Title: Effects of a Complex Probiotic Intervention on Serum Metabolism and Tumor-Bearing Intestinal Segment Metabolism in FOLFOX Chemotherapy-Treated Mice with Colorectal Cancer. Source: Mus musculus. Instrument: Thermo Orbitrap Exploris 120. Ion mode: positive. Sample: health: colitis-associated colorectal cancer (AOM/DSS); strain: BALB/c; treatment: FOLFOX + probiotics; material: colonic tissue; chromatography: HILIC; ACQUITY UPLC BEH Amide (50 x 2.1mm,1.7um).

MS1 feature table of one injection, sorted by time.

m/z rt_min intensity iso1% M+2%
394.904 3.01 2.9e5 - -
316.920 3.02 3.0e6 10 26
414.897 3.02 1.8e6 - -
583.890 3.02 1.4e6 - -
512.874 3.02 1.3e6 - -
166.951 3.02 8.9e5 - -
718.733 3.02 7.3e5 - -
490.883 3.02 7.1e5 - -
572.882 3.02 6.5e5 - -
237.892 3.02 6.3e5 - -
194.905 3.02 6.0e5 - -
730.759 3.02 5.7e5 - -
416.895 3.02 5.4e5 - -
708.828 3.02 5.4e5 - -
490.834 3.02 5.1e5 - -
769.699 3.02 5.1e5 - -
335.868 3.02 4.9e5 - -
433.845 3.02 4.8e5 - -
588.811 3.02 4.7e5 - -
476.903 3.02 4.5e5 - -
389.952 3.02 4.4e5 - -
716.249 3.02 4.1e5 - -
614.812 3.02 3.9e5 - -
385.185 3.02 3.9e5 - -
176.861 3.02 3.7e5 - -
631.783 3.02 3.2e5 - -
77.928 3.02 2.8e5 - -
552.809 3.02 2.8e5 - -
176.891 3.02 2.6e5 - -
238.913 3.03 3.3e6 - -
318.878 3.03 2.4e6 - -
728.799 3.03 2.4e6 - -
814.723 3.03 2.2e6 - -
826.778 3.03 2.1e6 - -
716.746 3.03 1.9e6 - -
815.719 3.03 1.9e6 - -
1060.659 3.03 1.7e6 35 69
1018.733 3.03 1.7e6 - -
1058.668 3.03 1.7e6 - -
1020.732 3.03 1.4e6 - -
